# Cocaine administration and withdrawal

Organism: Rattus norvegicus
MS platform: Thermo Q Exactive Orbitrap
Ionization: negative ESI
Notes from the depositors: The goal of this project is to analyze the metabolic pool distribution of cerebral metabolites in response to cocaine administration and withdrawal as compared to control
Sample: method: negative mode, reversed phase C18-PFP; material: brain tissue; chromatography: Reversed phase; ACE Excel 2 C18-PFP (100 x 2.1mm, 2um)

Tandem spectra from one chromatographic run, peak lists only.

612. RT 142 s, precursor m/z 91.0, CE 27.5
59.0; 54
71.0; 64
89.0; 40
91.0; 999

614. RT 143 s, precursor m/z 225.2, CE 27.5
80.9; 173
83.0; 999
84.0; 45
125.1; 92
143.0; 213
207.1; 596
208.3; 61
209.1; 51

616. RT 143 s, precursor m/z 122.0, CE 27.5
78.1; 106
122.0; 999

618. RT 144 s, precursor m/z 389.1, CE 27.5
233.1; 356
245.0; 71
248.1; 49
263.1; 244
265.1; 85
277.1; 140
289.1; 126
307.1; 892
308.3; 229
309.1; 999
310.2; 176
345.1; 53
374.0; 43

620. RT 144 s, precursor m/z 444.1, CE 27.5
190.1; 41
191.9; 206
207.1; 89
383.1; 285
400.1; 999
426.6; 77
427.2; 572

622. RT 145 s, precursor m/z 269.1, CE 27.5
131.0; 441
181.1; 48
194.0; 110
207.2; 58
225.0; 355
241.1; 52
251.1; 999
252.1; 72
255.1; 65

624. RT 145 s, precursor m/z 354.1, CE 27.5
192.0; 999

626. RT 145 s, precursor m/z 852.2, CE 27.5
272.0; 173
426.5; 64
499.1; 682
500.2; 121
517.1; 76
579.2; 102
739.7; 45
741.0; 238
799.5; 75
811.3; 66
820.2; 908
821.1; 550
824.1; 60
827.4; 46
829.2; 438
830.4; 163
833.0; 786
834.2; 264
835.2; 47
841.9; 999
842.5; 640
843.2; 77

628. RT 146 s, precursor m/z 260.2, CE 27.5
130.9; 999
132.0; 72

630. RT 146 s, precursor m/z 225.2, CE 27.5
81.0; 77
83.0; 483
143.0; 104
181.1; 60
192.0; 999
193.1; 215
207.1; 267

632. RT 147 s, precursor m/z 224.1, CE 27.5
192.1; 999

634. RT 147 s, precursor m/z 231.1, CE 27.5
73.9; 725
155.9; 999
187.0; 63

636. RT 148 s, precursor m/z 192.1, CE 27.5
121.0; 105
133.0; 90
148.9; 74
150.0; 999
151.0; 49
164.9; 43
174.1; 287
192.1; 683

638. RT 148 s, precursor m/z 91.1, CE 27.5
59.0; 49
71.0; 72
89.0; 32
90.9; 999

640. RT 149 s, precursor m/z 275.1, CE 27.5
109.0; 105
126.9; 999
128.1; 43
147.0; 105
230.0; 118
231.1; 181

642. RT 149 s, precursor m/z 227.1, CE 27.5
74.0; 718
83.0; 618
84.1; 295
98.0; 999
100.0; 64
114.0; 158
114.9; 78
115.8; 549
142.0; 389
143.0; 87
144.0; 170
183.0; 260
184.1; 68
194.3; 70
195.1; 74
196.1; 61
199.0; 64
208.1; 611
209.1; 338
210.2; 55
211.9; 76
227.0; 138

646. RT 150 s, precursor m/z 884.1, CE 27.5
755.6; 43
764.6; 316
773.6; 999
865.6; 145
866.6; 51

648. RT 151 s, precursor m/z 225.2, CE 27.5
81.0; 146
82.9; 999
125.0; 77
143.1; 222
180.1; 45
192.0; 155
207.1; 673
208.2; 55

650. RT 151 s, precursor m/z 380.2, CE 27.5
363.1; 999
364.2; 148

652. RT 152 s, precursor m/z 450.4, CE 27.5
143.0; 126
160.9; 210
179.0; 695
184.8; 236
202.2; 98
203.2; 183
221.1; 220
247.2; 96
263.0; 117
288.2; 999
289.3; 238
374.5; 109
389.9; 119
404.0; 116
404.9; 185
406.2; 98
418.3; 97
419.3; 168
431.4; 385
432.2; 472
433.2; 208
440.7; 199

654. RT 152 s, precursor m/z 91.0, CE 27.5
59.0; 54
70.9; 76
89.1; 27
91.0; 999

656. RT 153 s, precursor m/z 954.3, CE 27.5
718.6; 71
840.3; 40
888.0; 51
888.7; 58
897.0; 155
915.8; 54
927.2; 57
928.0; 82
932.7; 56
934.5; 53
936.4; 999
937.2; 438
938.1; 89

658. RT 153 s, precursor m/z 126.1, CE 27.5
125.0; 176
126.1; 999

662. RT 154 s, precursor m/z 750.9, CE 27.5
377.2; 100
407.2; 125
474.3; 117
504.1; 666
505.3; 151
522.1; 70
604.3; 82
705.5; 62
706.8; 129
707.4; 90
711.1; 89
719.2; 165
720.0; 326
720.9; 125
727.1; 171
728.2; 65
729.2; 281
731.7; 72
733.0; 999
733.8; 138
740.9; 81
742.0; 685

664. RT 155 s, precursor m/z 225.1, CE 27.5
81.0; 153
83.0; 999
124.9; 89
143.1; 215
192.0; 123
207.1; 577
208.1; 85
209.1; 54

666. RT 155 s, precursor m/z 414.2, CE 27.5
190.1; 174
294.1; 45
334.2; 40
341.2; 478
342.2; 44
352.4; 51
353.2; 266
370.1; 44
396.3; 319
397.1; 999
398.2; 62

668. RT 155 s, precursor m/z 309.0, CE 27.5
265.1; 999

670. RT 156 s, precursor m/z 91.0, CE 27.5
59.1; 66
71.1; 85
88.9; 55
90.9; 999

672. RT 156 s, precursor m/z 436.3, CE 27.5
341.2; 68
360.0; 89
377.0; 96
419.1; 999
420.1; 203

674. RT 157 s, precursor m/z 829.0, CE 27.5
353.3; 62
397.2; 55
414.1; 999

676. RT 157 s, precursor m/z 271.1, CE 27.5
113.0; 69
130.9; 999
132.0; 54
169.1; 54
196.0; 446
197.2; 63
209.1; 120
227.1; 209
243.0; 84
253.1; 67

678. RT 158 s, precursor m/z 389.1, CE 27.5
245.2; 68
248.1; 69
263.2; 345
289.1; 150
307.1; 999
308.1; 131
309.1; 49

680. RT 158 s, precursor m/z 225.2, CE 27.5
81.0; 148
83.0; 999
124.9; 107
143.1; 213
192.1; 84
207.0; 596
208.1; 43
209.1; 59

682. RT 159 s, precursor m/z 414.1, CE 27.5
190.0; 156
294.0; 48
341.2; 455
353.1; 327
396.4; 268
397.1; 999

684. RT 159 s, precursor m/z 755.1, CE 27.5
711.1; 138
718.1; 88
724.2; 46
733.1; 999
733.9; 139
740.1; 252

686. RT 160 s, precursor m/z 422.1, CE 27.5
334.2; 61
378.1; 356
405.0; 999

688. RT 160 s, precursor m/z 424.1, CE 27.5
379.0; 105
406.1; 284
407.1; 999

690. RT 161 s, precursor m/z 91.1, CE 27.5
59.0; 82
70.9; 76
89.0; 38
91.1; 999

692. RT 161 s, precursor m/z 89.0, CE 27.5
88.0; 48
88.9; 999

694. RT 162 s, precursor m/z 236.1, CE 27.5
87.9; 999
88.9; 41
147.0; 933
148.1; 103
163.9; 414
192.0; 348
217.9; 82
220.2; 81

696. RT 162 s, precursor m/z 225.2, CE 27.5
80.9; 180
83.0; 999
84.1; 47
125.1; 67
143.1; 245
181.1; 50
192.1; 61
207.0; 535
208.1; 46

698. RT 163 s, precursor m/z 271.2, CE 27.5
113.0; 89
131.1; 999
132.1; 44
196.1; 439
197.2; 129
209.1; 126
227.0; 296
253.0; 100
254.0; 45

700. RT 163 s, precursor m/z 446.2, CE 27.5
334.1; 79
364.2; 163
366.1; 999
367.2; 175
428.9; 75

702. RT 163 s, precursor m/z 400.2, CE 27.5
190.0; 90
192.0; 379
207.1; 158
383.0; 999

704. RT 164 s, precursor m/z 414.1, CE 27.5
338.1; 339
355.1; 999
396.1; 57

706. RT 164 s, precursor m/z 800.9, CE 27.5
383.1; 118
400.2; 999
782.8; 50

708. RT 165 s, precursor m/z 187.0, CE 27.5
79.8; 310
80.9; 226
107.0; 550
108.0; 41
125.1; 22
143.1; 24
186.9; 999

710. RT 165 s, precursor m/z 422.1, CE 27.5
287.0; 60
378.0; 101
405.1; 999
406.1; 77

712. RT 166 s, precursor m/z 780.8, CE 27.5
482.2; 804
483.3; 233
665.3; 76
674.5; 304
675.5; 45
683.8; 40
713.1; 85
756.7; 181
757.7; 132
762.3; 152
763.1; 187
764.0; 40
765.6; 999
766.7; 244
771.6; 838
772.6; 48

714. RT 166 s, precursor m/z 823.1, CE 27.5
400.1; 322
405.2; 92
422.1; 408
789.2; 305
806.2; 999

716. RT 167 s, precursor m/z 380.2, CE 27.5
335.1; 108
362.0; 98
363.0; 999
364.1; 188

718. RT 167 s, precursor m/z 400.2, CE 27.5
190.0; 223
192.1; 999
207.1; 436
383.1; 864

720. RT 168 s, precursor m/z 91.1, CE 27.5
59.0; 63
71.0; 93
88.9; 34
91.0; 999

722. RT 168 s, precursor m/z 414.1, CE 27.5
190.1; 58
337.4; 70
338.1; 389
341.2; 137
353.2; 50
355.1; 999
356.2; 50
369.2; 133
370.3; 73
396.2; 125
397.2; 197
398.2; 54

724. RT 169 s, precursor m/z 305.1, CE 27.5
164.8; 50
179.9; 130
218.0; 98
261.0; 999
262.1; 163

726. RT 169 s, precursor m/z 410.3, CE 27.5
128.1; 208
219.1; 104
263.2; 399
264.1; 48
281.2; 821
282.2; 119
366.2; 63
392.2; 999
393.1; 211

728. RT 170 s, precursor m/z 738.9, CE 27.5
515.2; 42
646.1; 106
665.8; 58
666.4; 42
699.1; 221
700.0; 47
708.1; 999
708.9; 173
710.3; 95
717.2; 116
721.1; 948
721.9; 90
730.0; 357

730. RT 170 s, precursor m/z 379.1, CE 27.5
217.1; 999
334.1; 42
335.1; 42

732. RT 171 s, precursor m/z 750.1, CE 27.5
626.0; 44
635.2; 117
657.0; 127
657.8; 75
666.3; 129
688.2; 93
710.4; 77
719.1; 999
719.9; 313
727.8; 538
728.6; 621
731.4; 158
732.5; 122
740.9; 349

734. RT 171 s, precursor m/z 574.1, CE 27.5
352.2; 999

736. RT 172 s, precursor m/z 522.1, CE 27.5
220.1; 77
324.1; 40
342.1; 999

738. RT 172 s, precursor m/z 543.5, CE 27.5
484.2; 58
525.2; 40
526.8; 116
531.4; 999
534.2; 51
535.8; 738

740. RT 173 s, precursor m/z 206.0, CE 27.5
162.0; 999
